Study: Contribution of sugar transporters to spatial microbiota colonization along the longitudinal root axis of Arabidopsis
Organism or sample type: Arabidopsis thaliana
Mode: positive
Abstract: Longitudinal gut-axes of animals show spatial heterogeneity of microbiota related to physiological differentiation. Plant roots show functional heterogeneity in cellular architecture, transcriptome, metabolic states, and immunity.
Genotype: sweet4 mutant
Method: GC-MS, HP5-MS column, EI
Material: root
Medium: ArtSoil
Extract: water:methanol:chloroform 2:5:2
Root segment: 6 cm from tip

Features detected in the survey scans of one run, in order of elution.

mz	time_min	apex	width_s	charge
169.1	15.70	6.3e3	2	-
282.2	15.70	1.8e4	1	1
292.1	15.70	1.7e4	2	1
205.1	15.70	1.5e4	2	-
277.1	15.70	5.0e3	2	1
359.1	15.70	3.1e3	2	-
433.2	15.70	2.8e3	2	1
333.1	15.70	1.8e4	2	1
305.1	15.70	1.6e4	2	-
319.1	15.70	1.5e4	2	1
306.1	15.70	5.5e3	2	-
435.2	15.70	2.9e3	2	1
229.0	15.70	2.6e3	3	-
423.2	15.70	2.6e3	2	1
318.1	15.71	3.5e3	2	-
201.1	15.72	3.1e3	3	-
234.0	15.73	7.1e3	2	1
206.0	15.73	3.8e3	4	-
264.0	15.73	3.6e3	2	-
204.1	15.74	1.0e4	3	-
220.1	15.74	2.9e3	4	-
146.0	15.75	3.5e3	1	-
144.0	15.79	4.8e3	2	-
232.1	15.79	4.0e3	2	-
366.1	15.79	2.6e3	2	1
200.0	15.87	2.7e3	2	-
289.1	15.87	3.7e3	2	-
156.0	15.88	1.1e4	2	-
128.1	15.88	5.0e3	2	-
354.1	15.88	8.2e3	2	1
155.0	15.88	6.0e3	2	-
333.1	15.92	7.2e3	3	-
292.1	15.93	3.3e3	3	-
101.0	15.94	1.3e4	3	-
173.0	15.94	1.2e4	3	-
116.0	15.94	1.0e4	3	-
172.0	15.94	7.2e3	2	-
174.0	15.94	6.0e3	2	-
242.1	15.94	3.9e3	2	-
86.0	15.94	3.1e3	3	-
359.1	15.94	2.0e4	2	1
374.2	15.94	1.7e4	2	1
171.0	15.94	1.0e4	3	-
72.1	15.94	8.5e3	5	-
188.1	15.94	8.0e3	3	-
99.0	15.94	5.2e3	4	-
285.1	15.94	3.1e3	2	-
70.0	15.95	3.7e3	7	-
141.0	15.99	4.3e3	11	-
214.1	15.99	3.6e3	2	-
199.0	15.99	3.5e3	9	-
257.1	16.00	1.9e4	4	-
186.0	16.00	1.4e4	2	-
158.1	16.00	1.1e4	2	-
84.0	16.00	9.0e3	2	-
132.0	16.00	7.7e3	3	-
188.1	16.00	7.6e3	2	-
115.0	16.00	7.4e3	3	-
128.1	16.00	6.7e3	2	-
185.0	16.00	6.3e3	2	-
144.0	16.00	4.6e3	2	-
130.0	16.00	2.0e4	2	-
202.0	16.00	1.6e4	2	-
213.1	16.00	1.1e4	2	-
232.1	16.00	1.1e4	2	-
215.1	16.00	7.9e3	11	-
102.0	16.00	7.0e3	2	-
170.0	16.00	6.9e3	3	-
187.0	16.00	6.6e3	3	-
216.1	16.00	5.4e3	4	-
156.0	16.00	5.1e3	2	-
184.0	16.00	5.0e3	3	-
146.1	16.00	5.0e3	3	-
200.0	16.00	4.0e3	2	-
241.1	16.00	4.0e3	2	-
114.0	16.00	3.5e3	2	-
211.0	16.00	3.5e3	2	-
153.0	16.00	3.4e3	3	-
88.0	16.00	2.9e3	2	-
225.0	16.00	2.9e3	2	-
142.0	16.00	6.5e3	3	-
383.2	16.00	5.3e3	2	1
197.0	16.00	2.4e3	3	-
85.0	16.01	3.4e3	11	-
290.1	16.02	4.4e3	2	-
299.0	16.02	3.3e3	2	1
438.2	16.03	1.0e4	11	-
146.1	16.04	9.1e3	1	-
410.2	16.04	3.1e3	2	1
382.1	16.05	2.9e3	1	-
439.2	16.06	5.7e3	10	-
338.1	16.06	2.9e3	2	-
264.1	16.07	5.0e3	4	-
303.1	16.07	4.3e3	11	-
347.1	16.07	6.7e3	8	1
135.0	16.07	4.9e3	8	-
376.1	16.07	4.3e3	5	-
279.1	16.07	3.5e3	5	-
261.1	16.08	1.6e4	7	-
119.0	16.08	1.5e4	7	-
